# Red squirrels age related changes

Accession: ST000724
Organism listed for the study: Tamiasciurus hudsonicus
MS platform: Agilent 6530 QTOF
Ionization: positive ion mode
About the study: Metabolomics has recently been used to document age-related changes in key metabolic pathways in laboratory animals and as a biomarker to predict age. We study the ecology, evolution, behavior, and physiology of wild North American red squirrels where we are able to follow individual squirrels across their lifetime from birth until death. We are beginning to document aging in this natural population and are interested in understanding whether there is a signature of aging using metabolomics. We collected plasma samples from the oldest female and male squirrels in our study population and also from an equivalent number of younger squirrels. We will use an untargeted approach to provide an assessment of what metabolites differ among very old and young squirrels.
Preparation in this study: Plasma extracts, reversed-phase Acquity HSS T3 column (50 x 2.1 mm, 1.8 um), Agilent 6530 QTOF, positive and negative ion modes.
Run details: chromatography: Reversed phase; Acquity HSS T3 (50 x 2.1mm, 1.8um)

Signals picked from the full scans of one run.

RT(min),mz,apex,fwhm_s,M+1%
12.77,506.040,7.0e3,6,36
12.77,143.960,4.4e3,48,-
12.80,681.848,4.8e3,5,135
12.80,682.099,7.9e3,5,54
12.82,543.286,1.5e4,6,34
12.83,543.035,1.2e4,6,79
12.83,331.116,5.6e3,4,18
12.85,730.355,5.3e3,5,126
12.85,552.259,5.3e3,5,17
12.85,552.010,4.8e3,4,74
12.85,556.003,3.5e3,6,77
12.87,399.229,4.8e3,5,31
12.87,964.464,4.5e3,5,58
12.87,493.725,3.9e3,5,54
12.88,482.735,1.8e4,5,57
12.89,886.425,3.9e3,4,99
12.95,126.978,6.6e3,235,-
12.96,574.106,7.0e3,5,-
12.96,574.306,6.4e3,6,-
12.96,717.132,4.3e3,5,134
12.96,819.161,3.9e3,6,77
12.96,574.506,3.9e3,6,-
12.96,655.929,3.3e3,6,-
12.97,717.382,6.2e3,5,62
12.97,573.907,4.9e3,5,19
12.97,655.528,4.6e3,6,-
12.97,655.730,4.4e3,5,-
12.98,143.960,4.7e3,24,-
13.00,492.230,6.7e3,5,67
13.00,729.857,4.9e3,5,86
13.00,479.580,3.2e3,5,68
13.02,497.553,3.1e3,5,74
13.04,416.873,3.2e3,6,77
13.05,126.978,7.0e3,48,-
13.13,704.399,3.4e3,5,43
13.15,657.349,5.4e3,5,78
13.20,683.756,3.7e3,6,-
13.21,591.319,9.2e3,5,42
13.22,634.354,6.4e3,5,72
13.22,683.956,4.3e3,6,-
13.22,684.157,3.2e3,5,-
13.23,237.113,6.6e3,6,-
13.23,138.034,6.2e3,7,-
13.24,191.107,2.3e4,5,16
13.24,275.065,7.4e3,6,-
13.24,723.612,4.6e3,4,71
13.24,269.140,3.9e3,6,-
13.25,205.123,2.1e4,5,16
13.25,307.090,7.3e3,5,-
13.25,159.116,4.7e3,5,-
13.25,222.149,3.8e3,5,-
13.25,723.364,3.5e3,5,115
13.25,291.034,3.5e3,5,20
13.25,347.162,3.2e3,5,-
13.27,464.192,2.0e4,5,28
13.27,646.573,4.3e3,5,-
13.28,184.992,4.7e3,137,-
13.28,646.823,4.0e3,3,-
13.29,224.127,3.1e3,7,-
13.30,609.328,1.4e4,5,42
13.30,609.077,1.2e4,5,94
13.30,811.769,3.8e3,5,124
13.30,812.434,3.2e3,6,-
13.32,593.333,4.0e3,6,36
13.35,302.232,3.1e3,6,25
13.37,177.127,5.5e3,5,-
13.39,143.960,4.9e3,15,-
13.45,236.129,3.7e3,4,-
13.54,143.963,4.9e3,5,-
13.55,882.464,1.7e4,5,139
13.60,361.202,7.6e3,5,29
13.65,483.246,4.8e3,5,-
13.66,946.011,7.4e3,5,97
13.66,482.995,4.6e3,5,64
13.67,347.162,1.3e4,5,22
13.70,236.073,7.2e3,5,-
13.70,214.091,6.7e3,5,-
13.71,367.210,4.8e3,9,25
13.76,851.063,1.4e4,5,135
13.76,858.391,6.7e3,5,124
13.77,889.615,2.1e4,6,12
13.77,889.815,2.1e4,6,-
13.77,889.416,1.7e4,6,29
13.77,890.016,1.4e4,5,-
13.77,741.349,9.0e3,5,109
13.77,890.214,8.6e3,6,-
13.77,741.848,7.5e3,6,-
13.77,464.219,4.8e3,4,34
13.78,889.218,6.9e3,6,-
13.78,741.181,3.9e3,5,-
13.78,249.112,3.3e3,5,-
13.79,741.514,1.1e4,6,-
13.80,742.173,3.1e3,6,-
13.82,583.296,6.3e3,6,-
13.82,583.496,5.3e3,6,-
13.82,583.099,3.6e3,5,23
13.82,583.696,3.5e3,5,-
13.83,728.869,8.3e3,6,64
13.83,728.620,5.5e3,6,133
13.84,583.093,3.9e3,7,21
